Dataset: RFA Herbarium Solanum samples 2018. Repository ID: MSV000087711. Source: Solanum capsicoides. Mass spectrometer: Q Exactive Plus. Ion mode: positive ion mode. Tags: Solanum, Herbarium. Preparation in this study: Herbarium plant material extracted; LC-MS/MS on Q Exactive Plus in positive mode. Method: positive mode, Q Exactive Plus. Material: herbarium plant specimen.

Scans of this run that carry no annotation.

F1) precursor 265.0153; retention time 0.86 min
m/z:
59.0800; 68.9666; 122.0713; 127.0728; 128.9535; 144.0476; 213.1812; 213.2273; 218.9834; 233.1839; 236.8091; 241.9982
Relative:
5; 5; 100; 5; 23; 20; 5; 6; 56; 6; 6; 9

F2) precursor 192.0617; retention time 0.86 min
m/z:
56.9570; 105.9634; 107.9601; 110.0087; 128.0193; 146.0296; 149.9522; 150.9566; 151.0355; 168.9666
Relative:
2; 10; 2; 7; 100; 27; 2; 3; 6; 5

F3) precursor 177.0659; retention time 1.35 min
m/z:
55.9350; 70.9583; 88.9689; 107.9508; 125.9608; 128.9507; 135.9452; 146.9612; 153.9367; 153.9557; 153.9804; 153.9980; 158.9619; 177.0659
Relative:
5; 3; 6; 4; 7; 40; 13; 35; 11; 15; 6; 7; 11; 100

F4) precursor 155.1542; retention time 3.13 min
m/z:
72.9376; 73.0765; 90.9480; 113.9638; 131.9742; 155.1541
Relative:
23; 15; 7; 72; 37; 100

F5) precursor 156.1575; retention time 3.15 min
m/z:
72.9376; 73.0765; 73.9381; 74.0798; 74.9380; 90.9480; 92.9484; 113.9638; 114.9658; 115.9642; 131.9742; 132.9763; 133.9745; 156.1578
Relative:
6; 10; 2; 5; 4; 4; 2; 13; 12; 27; 10; 11; 15; 100

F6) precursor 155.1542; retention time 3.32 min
m/z:
72.9377; 73.0766; 83.0857; 90.9481; 113.9638; 131.9742; 155.1541
Relative:
17; 16; 1; 4; 52; 24; 100

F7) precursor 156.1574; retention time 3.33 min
m/z:
72.9377; 73.0766; 73.9381; 74.0798; 74.9381; 90.9481; 92.9485; 113.9638; 114.9663; 115.9642; 131.9742; 132.9763; 133.9746; 156.1578
Relative:
9; 11; 4; 5; 5; 6; 3; 18; 16; 33; 14; 16; 19; 100

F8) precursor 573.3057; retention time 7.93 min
m/z:
122.0272; 123.0802; 140.0704; 141.0909; 155.0840; 186.0756; 267.1746; 291.1726; 367.1924; 377.1719; 395.1848; 413.1949; 426.4562; 573.2998
Relative:
4; 3; 4; 12; 3; 2; 12; 6; 5; 4; 100; 75; 3; 9

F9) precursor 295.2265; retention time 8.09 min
m/z:
71.0496; 95.0857; 99.0443; 109.0651; 109.1013; 127.1119; 133.1010; 141.0907; 149.1322; 159.1171; 173.1324; 201.1633; 259.2051; 277.2158
Relative:
21; 24; 55; 26; 23; 21; 39; 39; 41; 29; 62; 61; 100; 58

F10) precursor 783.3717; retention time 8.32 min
m/z:
122.0270; 239.1778; 249.1624; 267.1740; 309.0751; 388.1946; 403.2597; 433.8827; 560.3010; 575.2377; 691.3101; 747.3517; 765.3583; 783.3687
Relative:
49; 8; 9; 100; 16; 12; 9; 9; 13; 18; 8; 73; 25; 27

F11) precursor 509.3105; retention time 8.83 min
m/z:
85.0289; 187.1478; 189.0898; 265.1572; 283.1686; 285.1831; 301.1794; 313.2143; 341.2079; 399.2513; 437.2690; 455.2740; 473.2830; 509.3071
Relative:
10; 6; 5; 6; 92; 8; 40; 5; 4; 7; 8; 5; 5; 100

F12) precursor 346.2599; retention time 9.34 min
m/z:
57.0638; 97.0019; 121.1010; 146.8595; 222.9693; 249.1844; 270.1927; 275.2003; 288.2037; 293.2103; 310.2241; 311.2212; 313.1087; 328.2333
Relative:
5; 8; 6; 6; 5; 15; 9; 100; 9; 15; 6; 20; 6; 11

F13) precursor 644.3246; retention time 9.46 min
m/z:
142.0322; 155.0852; 171.0804; 188.0375; 239.1794; 249.1636; 267.1739; 383.2568; 454.2040; 570.2861; 608.3009; 626.3154; 644.3282
Relative:
3; 4; 11; 17; 6; 7; 100; 3; 81; 7; 2; 5; 6

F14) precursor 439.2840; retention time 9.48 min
m/z:
123.0801; 173.0955; 249.1634; 265.1581; 267.1740; 283.1689; 285.1849; 293.1896; 321.2206; 363.2320; 375.2695; 403.2620; 421.2742; 439.2885
Relative:
11; 7; 16; 20; 95; 8; 25; 8; 7; 13; 8; 23; 41; 100

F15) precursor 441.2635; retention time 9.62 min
m/z:
81.0701; 123.0800; 135.0439; 139.1112; 141.0909; 165.0905; 187.0751; 281.1532; 283.1689; 285.1828; 353.2092; 405.2356; 423.2495; 441.2606
Relative:
4; 5; 10; 4; 5; 3; 40; 100; 7; 3; 4; 6; 11; 65

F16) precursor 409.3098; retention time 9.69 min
m/z:
67.9743; 95.0859; 109.1011; 121.1010; 139.1116; 157.1009; 211.1475; 253.1942; 265.1581; 267.1738; 269.1888; 373.2879; 391.3006; 409.3128
Relative:
9; 12; 9; 11; 12; 10; 8; 8; 7; 8; 10; 7; 31; 100

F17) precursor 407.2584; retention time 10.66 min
m/z:
83.0860; 93.0701; 99.0807; 107.0857; 109.1011; 111.0804; 123.0805; 147.0803; 171.0802; 265.1591; 267.1738; 281.1529; 335.2000; 389.2444
Relative:
62; 32; 100; 30; 29; 79; 86; 50; 38; 43; 42; 42; 42; 76

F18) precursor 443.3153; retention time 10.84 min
m/z:
83.0859; 111.0806; 141.1273; 241.1594; 265.1586; 267.1737; 285.1848; 297.2206; 301.1796; 307.2054; 325.2162; 343.2256; 425.3086; 443.3208
Relative:
51; 100; 61; 20; 21; 61; 56; 73; 32; 57; 75; 39; 21; 71

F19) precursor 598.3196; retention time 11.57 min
m/z:
142.0319; 155.0852; 171.0803; 188.0373; 239.1785; 241.1590; 249.1631; 267.1739; 375.2697; 393.2786; 411.2895; 454.2045; 580.3071; 598.3177
Relative:
12; 5; 20; 40; 10; 4; 6; 100; 4; 25; 9; 52; 21; 20

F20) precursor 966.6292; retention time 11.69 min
m/z:
96.0904; 107.0107; 155.0854; 219.8372; 267.1741; 278.0837; 287.3236; 383.2578; 421.2725; 457.2966; 517.4362
Relative:
4; 4; 4; 4; 100; 3; 4; 9; 11; 24; 4

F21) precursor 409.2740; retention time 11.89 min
m/z:
67.8967; 83.0609; 99.0807; 109.1013; 123.1168; 147.0807; 171.0804; 197.0959; 223.1122; 265.1582; 267.1741; 337.0821; 373.0591; 391.2610
Relative:
20; 19; 34; 14; 17; 15; 72; 47; 19; 100; 81; 16; 39; 59

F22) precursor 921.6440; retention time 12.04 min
m/z:
67.9628; 79.8984; 97.0021; 117.9923; 267.1741; 281.1342; 383.2574; 454.0490; 457.2910; 517.7988
Relative:
27; 7; 6; 7; 100; 6; 21; 6; 10; 7

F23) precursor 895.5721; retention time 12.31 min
m/z:
155.0851; 171.0805; 267.1740; 339.2319; 383.2576; 403.2609; 421.2724; 457.2956
Relative:
9; 8; 100; 3; 11; 2; 4; 10

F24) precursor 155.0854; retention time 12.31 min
m/z:
72.9377; 90.9480; 113.9638; 114.0917; 125.0959; 131.9742; 153.0697; 155.0854
Relative:
26; 9; 78; 3; 4; 41; 6; 100

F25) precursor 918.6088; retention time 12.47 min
m/z:
134.1496; 137.0955; 267.1737; 301.1778; 385.2510; 403.2622; 409.2795; 421.2730; 427.2858; 439.2835; 457.2944; 474.3215; 597.7573; 866.6238
Relative:
4; 6; 23; 7; 4; 15; 5; 20; 6; 52; 100; 48; 4; 5

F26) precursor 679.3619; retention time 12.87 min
m/z:
171.0807; 188.0371; 239.1792; 249.1630; 265.1583; 267.1736; 375.2676; 379.2672; 393.2777; 454.2036; 454.2671; 566.2952; 580.3079; 626.3117
Relative:
11; 25; 9; 10; 5; 100; 5; 4; 14; 95; 5; 5; 54; 8

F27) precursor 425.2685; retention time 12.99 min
m/z:
113.0596; 123.0804; 137.0960; 141.0909; 249.1637; 265.1579; 267.1739; 281.1527; 285.1847; 295.2047; 389.0703; 389.2460; 407.2567; 425.2639
Relative:
8; 55; 14; 12; 27; 14; 100; 19; 11; 14; 9; 18; 47; 58

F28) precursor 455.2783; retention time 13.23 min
m/z:
155.0852; 171.0805; 187.0965; 265.1581; 267.1738; 283.1687; 293.1904; 383.0585; 391.2608; 409.2750; 419.0361; 419.2584; 437.2690; 455.2820
Relative:
13; 24; 18; 16; 50; 12; 15; 12; 12; 19; 20; 23; 32; 100

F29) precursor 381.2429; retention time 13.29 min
m/z:
68.0738; 97.0651; 135.0805; 147.0806; 149.0961; 171.0803; 175.1117; 265.1585; 267.1739; 283.1690; 293.1899; 305.1898; 345.2209; 363.2313
Relative:
16; 11; 13; 16; 10; 43; 14; 100; 34; 28; 10; 11; 21; 42

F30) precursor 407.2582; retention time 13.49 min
m/z:
83.0859; 93.0701; 99.0807; 111.0805; 121.0648; 123.0805; 147.0800; 171.0803; 173.0958; 187.1111; 265.1580; 267.1737; 389.2460; 407.2523
Relative:
30; 9; 9; 46; 15; 17; 35; 11; 14; 12; 19; 45; 16; 100
